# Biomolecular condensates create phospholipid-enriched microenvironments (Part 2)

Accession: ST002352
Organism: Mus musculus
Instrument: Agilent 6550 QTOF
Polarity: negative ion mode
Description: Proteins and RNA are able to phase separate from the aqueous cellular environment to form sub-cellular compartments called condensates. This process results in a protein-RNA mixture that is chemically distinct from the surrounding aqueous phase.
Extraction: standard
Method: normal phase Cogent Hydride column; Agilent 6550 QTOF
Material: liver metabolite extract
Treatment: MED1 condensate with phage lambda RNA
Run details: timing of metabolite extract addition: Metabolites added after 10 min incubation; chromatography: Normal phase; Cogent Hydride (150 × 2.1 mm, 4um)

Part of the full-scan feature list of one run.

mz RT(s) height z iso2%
441.253 54 8.0e4 - -
591.339 54 5.7e4 - -
577.324 54 5.4e4 - -
637.360 56 1.2e5 1 16
651.375 56 9.6e4 1 -
623.344 56 9.0e4 1 17
473.282 56 7.3e4 1 -
254.983 58 1.4e5 - -
61.988 59 1.0e6 - -
207.012 59 1.8e5 1 11
110.976 60 2.0e5 - -
168.990 60 7.9e4 - -
161.914 61 1.1e6 - -
112.986 61 1.0e6 1 -
485.282 61 6.2e5 1 6
68.996 61 1.7e5 - -
171.012 61 1.7e5 - -
162.983 61 1.4e5 - -
178.844 61 1.3e5 - -
180.842 61 1.2e5 - -
162.914 61 1.2e5 - -
545.314 61 9.0e4 - -
169.018 61 7.1e4 - -
268.991 61 6.8e4 - -
275.169 61 5.7e4 - -
159.920 61 5.1e4 - -
133.992 62 1.2e6 1 5
233.917 62 1.3e5 - -
426.082 62 1.3e5 1 -
144.992 62 1.0e5 - -
80.965 62 8.6e4 - -
515.304 62 8.2e4 - -
531.301 62 7.9e4 1 -
497.167 62 6.4e4 1 -
158.940 64 1.1e5 - -
248.081 64 9.5e4 2 -
116.929 65 2.3e5 - -
391.008 65 1.4e5 1 12
589.244 65 5.4e4 - -
377.197 66 8.6e4 1 -
496.273 66 7.8e4 1 -
512.269 68 3.9e5 1 10
361.202 68 1.2e5 1 -
865.502 69 2.0e5 1 25
170.996 69 9.4e4 - -
215.024 71 6.6e4 - -
153.869 71 5.0e4 - -
817.502 72 5.9e4 1 -
819.516 72 5.4e4 1 29
191.020 73 2.4e5 1 -
129.019 73 1.5e5 - -
130.957 73 1.0e5 - -
273.008 73 4.9e4 - -
498.290 75 1.3e6 1 8
135.895 75 1.5e5 - -
132.901 75 6.6e4 - -
134.895 76 1.3e6 - -
136.892 76 4.3e5 - -
664.308 76 8.7e4 1 -
137.892 76 5.0e4 - -
903.335 77 3.8e5 1 48
686.269 77 1.1e5 1 38
636.277 77 1.1e5 1 -
714.300 77 9.1e4 1 39
608.246 77 7.5e4 - -
946.349 78 3.4e5 1 18
357.207 78 2.5e5 1 -
818.488 78 2.2e5 1 44
658.238 78 5.7e4 - -
130.944 78 4.9e4 - -
919.331 79 2.6e6 1 46
774.969 79 7.2e4 - -
801.988 79 6.3e4 - -
671.267 80 1.3e5 1 38
564.344 80 9.3e4 1 -
621.305 80 6.2e4 1 55
479.224 81 8.4e4 1 46
595.449 81 6.9e4 - -
613.460 83 1.4e5 1 41
403.334 83 1.2e5 - -
417.349 83 8.4e4 - -
300.039 83 6.4e4 - -
561.489 84 6.0e5 1 -
563.503 84 3.0e5 1 14
557.457 84 1.3e5 1 -
559.472 84 1.3e5 - -
519.252 84 1.1e5 1 39
597.463 84 8.2e4 - -
555.440 84 7.0e4 - -
337.143 84 6.9e4 - -
599.477 84 5.8e4 1 -
375.303 84 5.7e4 - -
34.968 85 1.1e6 - -
319.241 85 9.6e5 1 32
283.265 85 7.8e5 1 -
36.965 85 4.3e5 - -
363.210 85 3.3e5 1 37
317.225 85 2.8e5 1 -
281.249 85 1.6e5 - -
339.206 85 1.1e5 1 -
207.139 85 5.8e4 - -
410.222 86 2.2e6 1 32
255.234 86 9.7e5 1 -
291.210 86 5.1e5 1 -
165.979 86 1.3e5 - -
337.195 86 6.3e4 - -
572.479 86 5.1e4 - -
249.023 87 3.6e5 1 -
437.244 87 2.5e5 1 22
393.277 87 2.1e5 1 33
389.247 87 1.8e5 1 -
333.220 87 1.6e5 1 -
391.258 87 1.2e5 1 -
227.202 87 1.1e5 - -
299.259 87 9.0e4 - -
588.476 87 7.6e4 1 42
365.245 87 6.5e4 - -
138.020 87 5.2e4 - -
271.228 88 2.1e5 - -
372.304 88 1.3e5 1 37
269.213 88 1.2e5 - -
242.177 88 1.0e5 - -
297.244 88 8.3e4 - -
293.177 89 4.9e5 1 -
121.030 89 2.9e5 - -
329.153 89 1.8e5 - -
331.151 89 6.3e4 - -
545.186 89 6.2e4 - -
236.106 89 5.5e4 - -
483.312 90 1.1e5 - -
605.405 90 1.0e5 1 -
386.284 90 5.1e4 - -
514.284 91 1.9e5 1 -
421.154 91 1.7e5 1 37
503.265 91 9.8e4 - -
388.298 92 1.2e5 1 38
455.265 92 8.0e4 - -
477.249 92 5.2e4 - -
479.264 92 5.0e4 - -
270.208 93 6.3e5 1 -
306.185 93 1.2e5 - -
404.293 93 1.1e5 1 -
322.971 94 5.5e4 - -
403.066 94 5.0e4 - -
621.401 95 2.2e5 1 -
420.288 96 8.9e4 1 36
406.305 96 8.7e4 - -
183.067 96 6.3e4 - -
208.935 97 4.9e5 - -
209.935 97 5.7e4 - -
108.902 97 5.0e4 - -
186.967 98 8.5e5 1 45
210.932 98 2.0e5 - -
453.132 98 1.4e5 1 35
158.939 98 7.4e4 - -
241.012 100 1.6e5 1 32
629.333 100 1.0e5 1 -
330.919 100 6.4e4 - -
194.906 100 5.5e4 - -
288.013 100 4.9e4 - -
631.348 102 1.4e5 - -
80.965 103 3.4e5 - -
514.285 104 1.2e7 1 8
512.269 104 6.4e5 1 -
773.534 104 5.6e5 1 14
747.518 104 4.8e5 1 12
124.992 104 3.3e5 - -
885.549 104 2.5e5 1 20
745.502 104 2.3e5 1 -
555.272 104 2.2e5 1 -
163.019 104 2.1e5 - -
483.151 104 2.0e5 1 13
110.976 104 1.9e5 - -
619.288 104 1.7e5 - -
152.003 104 1.7e5 - -
719.486 104 1.6e5 1 -
290.099 104 1.5e5 - -
166.018 104 1.5e5 - -
530.279 104 1.1e5 - -
136.007 104 9.4e4 - -
447.134 104 9.2e4 - -
509.289 104 8.5e4 - -
531.277 104 7.9e4 - -
571.165 104 7.5e4 - -
507.273 104 7.0e4 - -
857.517 104 6.3e4 - -
535.123 104 6.2e4 - -
196.029 104 5.7e4 - -
733.502 104 5.6e4 - -
298.023 104 5.0e4 - -
305.099 105 1.1e6 1 2
497.167 105 1.0e6 1 12
262.069 105 7.8e5 1 -
248.081 105 4.9e5 2 -
188.982 105 3.9e5 - -
220.988 105 2.1e5 - -
170.991 105 1.9e5 - -
238.979 105 1.4e5 - -
241.072 105 9.9e4 - -
511.182 105 9.5e4 - -
